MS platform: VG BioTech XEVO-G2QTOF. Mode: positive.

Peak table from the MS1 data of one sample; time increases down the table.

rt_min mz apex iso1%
10.06 148.061 1.7e2 -
10.06 255.226 1.5e2 -
10.06 354.411 1.2e2 -
10.09 149.931 2.3e2 -
10.09 106.086 1.5e2 -
10.10 190.956 2.7e2 -
10.10 522.354 2.5e2 -
10.10 140.990 2.1e2 -
10.10 223.988 3.3e2 -
10.10 99.511 1.5e2 -
10.10 740.339 1.5e2 -
10.10 102.127 1.2e2 -
10.11 114.017 1.4e2 -
10.11 283.262 3.0e2 -
10.11 279.156 2.2e2 -
10.11 110.020 2.0e2 -
10.11 132.530 1.4e2 -
10.12 156.991 2.8e2 -
10.12 90.510 2.4e2 -
10.12 85.075 2.0e2 -
10.12 449.109 1.4e2 -
10.12 281.247 1.6e2 -
10.12 186.984 3.5e2 -
10.12 141.980 3.3e2 -
10.12 195.993 1.8e2 -
10.12 147.079 1.4e2 -
10.12 317.118 1.3e2 -
10.13 148.058 2.0e2 -
10.13 171.149 1.5e2 -
10.13 381.082 1.5e2 -
10.13 91.506 2.6e2 -
10.14 160.096 1.9e2 -
10.14 101.069 1.8e2 -
10.14 143.958 1.3e2 -
10.15 182.959 2.2e2 -
10.15 279.231 1.8e2 -
10.15 147.075 2.4e2 -
10.15 283.257 2.3e2 -
10.15 133.059 2.0e2 -
10.15 284.911 1.8e2 -
10.15 205.082 1.4e2 -
10.16 142.992 1.4e2 -
10.16 281.240 1.2e2 -
10.16 106.082 1.5e2 -
10.16 112.518 3.4e2 -
10.16 719.233 1.4e2 -
10.16 174.956 1.2e2 -
10.17 435.255 3.9e2 -
10.17 182.966 2.0e2 -
10.17 223.992 2.6e2 -
10.18 113.019 3.3e2 -
10.18 121.065 2.2e2 -
10.18 140.995 2.7e2 -
10.18 176.092 2.3e2 -
10.18 703.232 1.6e2 -
10.18 721.248 1.2e2 -
10.18 186.980 4.9e2 -
10.18 165.983 1.4e2 -
10.18 435.243 1.4e2 -
10.19 283.266 3.8e2 -
10.19 133.062 2.0e2 -
10.19 142.121 1.7e2 -
10.19 235.144 1.2e2 -
10.19 436.259 1.3e2 -
10.20 284.913 2.2e2 -
10.20 160.982 1.4e2 -
10.21 148.062 2.1e2 -
10.21 255.235 1.6e2 -
10.21 281.249 1.6e2 -
10.22 195.993 2.2e2 -
10.22 99.510 1.3e2 -
10.22 158.985 1.3e2 -
10.22 295.227 1.3e2 -
10.22 133.059 2.1e2 -
10.22 176.090 1.8e2 -
10.23 279.229 1.4e2 -
10.23 250.128 1.2e2 -
10.23 251.139 5.2e2 -
10.23 91.503 3.0e2 -
10.23 147.931 3.0e2 -
10.23 267.268 2.3e2 -
10.23 158.961 1.6e2 -
10.24 110.019 1.8e2 -
10.24 297.240 1.2e2 -
10.26 113.017 4.1e2 -
10.26 148.059 3.2e2 -
10.26 223.991 2.8e2 -
10.26 149.930 2.3e2 -
10.26 101.071 1.3e2 -
10.27 132.530 2.0e2 -
10.27 140.992 1.7e2 -
10.27 143.957 1.7e2 -
10.27 256.920 1.4e2 -
10.27 156.990 2.9e2 -
10.27 141.984 2.6e2 -
10.27 284.260 1.2e2 -
10.28 153.126 1.3e2 -
10.28 279.236 2.0e2 -
10.28 140.999 1.8e2 -
10.28 176.094 1.4e2 -
10.28 408.269 1.8e2 -
10.28 160.984 1.5e2 -
10.28 205.194 1.3e2 -
10.29 409.275 3.9e2 -
10.29 121.066 2.1e2 -
10.29 740.328 1.8e2 -
10.29 149.935 1.4e2 -
10.29 181.119 1.3e2 -
10.30 223.987 3.8e2 -
10.30 188.954 1.6e2 -
10.30 143.959 1.6e2 -
10.30 133.062 2.2e2 -
10.30 149.023 1.8e2 -
10.30 251.142 4.6e2 -
10.30 182.959 2.2e2 -
10.31 141.980 1.9e2 -
10.31 410.274 1.2e2 -
10.31 94.547 1.2e2 -
10.31 140.994 2.6e2 -
10.31 91.506 2.1e2 -
10.31 185.987 1.5e2 -
10.32 284.910 2.4e2 -
10.32 355.098 1.5e2 -
10.32 151.035 1.4e2 -
10.32 251.138 4.1e2 -
10.32 163.039 3.0e2 -
10.32 116.070 1.3e2 -
10.32 156.992 1.7e2 -
10.33 223.992 2.6e2 -
10.33 133.058 2.3e2 -
10.33 160.095 2.2e2 -
10.33 176.091 2.0e2 -
10.33 102.130 1.4e2 -
10.33 186.982 4.0e2 -
10.33 408.268 2.6e2 -
10.33 132.533 1.8e2 -
10.33 106.087 1.2e2 -
10.34 85.077 1.4e2 -
10.34 648.213 2.1e2 -
10.34 297.244 2.1e2 -
10.34 279.232 1.9e2 -
10.34 148.063 1.6e2 -
10.34 178.991 1.3e2 -
10.34 268.085 1.2e2 -
10.34 94.045 2.4e2 -
10.35 165.983 1.6e2 -
10.35 182.961 2.7e2 -
10.35 267.265 1.5e2 -
10.35 321.216 1.3e2 -
10.36 335.196 1.8e2 -
10.36 109.522 1.3e2 -
10.36 110.018 2.4e2 -
10.37 255.229 1.5e2 -
10.37 160.097 2.1e2 -
10.37 176.095 1.6e2 -
10.37 114.017 1.7e2 -
10.38 223.985 3.6e2 -
10.38 91.503 3.1e2 -
10.38 148.059 2.2e2 -
10.38 160.981 2.1e2 -
10.38 205.191 1.4e2 -
10.39 140.998 2.3e2 -
10.39 284.265 1.4e2 -
10.39 250.126 1.2e2 -
10.39 85.076 2.3e2 -
10.39 529.842 2.2e2 -
10.40 131.532 4.1e2 -
10.40 141.983 2.7e2 -
10.40 176.090 1.6e2 -
10.41 186.978 2.9e2 -
10.41 190.957 2.1e2 -
10.41 267.269 1.5e2 -
10.41 449.100 1.4e2 -
10.41 114.016 1.4e2 -
10.44 153.129 2.1e2 -
10.44 110.019 1.7e2 -
10.44 148.064 1.4e2 -
10.45 148.060 2.6e2 -
10.45 140.995 2.3e2 -
10.45 116.070 1.4e2 -
10.45 251.142 1.4e2 -
10.45 165.982 1.3e2 -
10.45 147.075 2.5e2 -
10.45 158.959 1.5e2 -
10.46 130.049 5.6e2 -
10.46 131.535 2.9e2 -
10.46 171.152 1.9e2 -
10.46 156.993 2.2e2 -
10.46 188.955 2.0e2 -
10.46 147.929 1.6e2 -
10.46 353.271 1.5e2 -
10.47 91.504 3.5e2 -
10.47 439.184 1.2e2 -
10.47 85.078 1.4e2 -
10.47 173.130 4.6e2 -
10.47 301.220 3.9e2 -
10.47 101.071 3.3e2 -
10.48 409.270 1.9e2 -
10.48 536.852 1.5e2 -
10.48 353.088 1.2e2 -
10.48 173.133 4.2e2 -
10.48 195.993 2.6e2 -
10.48 106.086 1.8e2 -
10.49 147.932 2.7e2 -
10.49 286.906 1.4e2 -
10.49 301.210 4.9e2 -
10.49 85.075 3.1e2 -
10.50 156.989 2.6e2 -
10.50 102.127 1.4e2 -
10.50 147.075 2.7e2 -
10.51 223.990 3.2e2 -
10.51 284.267 2.1e2 -
10.51 188.958 2.0e2 -
10.51 435.247 1.9e2 -
10.51 143.959 1.6e2 -
10.51 173.130 4.4e2 -
10.51 141.983 2.2e2 -
10.51 409.263 1.5e2 -
10.52 141.986 2.2e2 -
10.52 186.978 3.8e2 -
10.52 267.265 2.1e2 -
10.53 148.058 3.7e2 -
10.53 153.141 1.6e2 -
10.53 190.956 2.5e2 -
10.53 133.060 2.2e2 -
10.53 255.232 1.3e2 -
10.54 186.982 4.1e2 -
10.54 149.929 2.5e2 -
10.54 251.137 2.2e2 -
10.54 147.081 1.3e2 -
10.54 313.273 1.7e2 -
10.54 449.117 1.6e2 -
10.54 160.980 1.5e2 -
10.55 148.063 1.8e2 -
10.55 255.215 1.5e2 -
10.55 141.981 2.2e2 -
10.55 132.530 1.2e2 -
10.56 188.958 2.4e2 -
10.56 182.963 2.7e2 -
10.56 740.314 1.2e2 -
10.57 149.022 1.7e2 -
10.57 101.069 1.7e2 -
10.57 255.232 1.8e2 -
10.57 132.533 1.2e2 -
10.57 99.510 1.2e2 -
10.59 224.989 1.3e2 -
10.59 449.110 1.2e2 -
10.59 195.989 1.5e2 -
10.62 182.959 2.3e2 -
10.62 267.272 2.2e2 -
10.62 223.988 4.0e2 -
10.62 255.228 2.1e2 -
10.62 176.092 1.4e2 -
10.63 251.139 1.8e2 -
10.64 147.928 1.6e2 -
10.64 186.982 4.4e2 -
10.64 113.016 3.0e2 -
10.64 114.016 1.6e2 -
10.64 140.991 1.4e2 -
10.65 85.076 1.8e2 -
10.65 182.963 2.1e2 -
10.65 267.274 1.6e2 -
10.65 284.270 1.3e2 -
10.66 90.500 1.6e2 -
10.66 171.144 1.3e2 -
10.66 190.955 1.5e2 -
10.67 188.955 1.5e2 -
10.67 392.269 1.5e2 -
10.67 160.099 1.2e2 -
10.67 182.956 1.2e2 -
10.67 284.263 1.9e2 -
10.67 281.247 1.9e2 -
10.67 109.520 1.5e2 -
10.68 190.960 2.5e2 -
10.68 101.071 2.0e2 -
10.68 182.964 1.7e2 -
10.69 131.533 3.3e2 -
10.69 286.906 1.7e2 -
10.70 284.911 3.0e2 -
10.70 133.061 2.1e2 -
10.70 188.959 1.4e2 -
10.70 268.269 1.3e2 -
10.70 190.960 1.4e2 -
10.71 147.077 1.6e2 -
10.71 182.959 1.4e2 -
10.71 284.271 1.2e2 -
10.71 140.999 1.2e2 -
10.71 132.529 2.2e2 -
10.71 121.061 1.3e2 -
10.72 141.983 4.5e2 -
10.72 130.050 3.7e2 -
10.72 188.956 2.4e2 -
10.72 113.016 4.6e2 -
10.72 223.991 2.2e2 -
10.72 114.016 1.7e2 -
10.72 133.058 1.2e2 -
10.73 465.166 1.3e2 -
10.73 112.519 4.7e2 -
10.73 160.981 1.8e2 -
10.73 109.522 1.7e2 -
10.73 185.985 1.4e2 -
10.73 85.074 1.9e2 -
10.74 176.951 1.3e2 -
10.74 91.503 3.7e2 -
10.74 147.930 2.8e2 -
10.74 694.230 2.6e2 -
10.74 354.413 2.5e2 -
10.74 185.990 1.5e2 -
10.74 158.959 1.2e2 -
10.75 186.982 4.5e2 -
10.75 121.066 2.3e2 -
10.76 188.960 2.0e2 -
10.76 284.915 2.7e2 -
10.76 140.995 2.1e2 -
10.76 286.905 1.9e2 -
10.76 354.404 1.8e2 -
10.76 160.980 1.4e2 -
10.76 186.979 3.3e2 -
10.79 255.241 1.5e2 -
10.79 149.928 1.5e2 -
10.81 524.380 4.4e2 -
10.81 188.955 3.7e2 -
10.81 525.366 1.4e2 -
10.82 449.102 1.6e2 -
10.82 607.257 3.3e2 -
10.82 408.358 2.2e2 -
10.82 1088.564 1.3e2 -
10.82 608.246 1.2e2 -
10.83 524.367 5.7e2 -
10.83 466.418 1.7e2 -
10.83 655.273 1.4e2 -
10.83 637.256 1.3e2 -
10.83 547.346 1.2e2 -
10.84 445.292 2.5e2 -
10.84 363.311 2.1e2 -
10.84 408.372 2.0e2 -
10.84 181.121 1.8e2 -
10.84 527.195 1.7e2 -
10.84 401.268 1.4e2 -
10.84 319.283 1.9e2 -
10.84 679.446 1.6e2 -
10.84 424.362 1.4e2 -
10.85 275.258 3.2e2 -
10.85 614.486 1.9e2 46
10.85 608.254 1.5e2 -
10.85 153.136 2.2e2 -
10.85 525.375 1.7e2 -
10.85 173.129 1.5e2 -
10.85 284.908 1.4e2 -
10.85 237.223 1.3e2 -
10.86 284.268 5.6e2 -
10.86 280.261 5.4e2 -
10.86 570.589 4.7e2 -
10.86 636.416 1.8e2 -
10.86 315.195 1.4e2 -
10.86 378.334 1.2e2 -
10.86 407.336 2.4e2 -
10.86 90.505 1.8e2 -
10.87 280.266 5.2e2 -
10.87 344.319 4.5e2 -
10.87 363.305 3.2e2 -
10.87 526.419 2.9e2 -
10.87 213.224 1.6e2 -
10.87 102.130 1.6e2 -
10.88 223.988 3.6e2 -
10.88 599.397 3.3e2 -
10.88 570.451 2.5e2 -
10.88 101.066 2.5e2 -
10.88 227.204 1.9e2 -
10.88 679.432 1.8e2 -
10.88 142.126 1.7e2 -
10.88 213.220 1.7e2 -
10.88 155.104 1.5e2 -
10.88 655.378 1.3e2 -
10.88 153.129 4.2e2 -
10.88 635.408 4.0e2 -
10.88 591.391 3.9e2 38
10.88 445.117 3.1e2 -
10.88 509.404 2.7e2 -
10.88 227.200 2.5e2 -
10.88 309.249 1.9e2 -
10.88 111.117 1.8e2 -
10.88 289.175 1.6e2 -
10.88 185.191 1.2e2 -
10.89 255.230 5.2e2 -
10.89 182.961 2.6e2 -
10.89 503.350 2.4e2 -
10.89 746.568 2.3e2 -
10.89 109.101 2.0e2 -
10.89 136.023 2.0e2 -
10.89 254.154 2.0e2 -
10.89 435.304 2.0e2 -
10.89 369.241 1.4e2 -
10.89 309.235 1.3e2 -
10.89 259.203 1.3e2 -
10.90 685.290 4.9e2 -
10.90 245.223 4.3e2 -
10.90 265.253 4.1e2 -
10.90 591.380 2.7e2 -
10.90 295.224 2.4e2 -
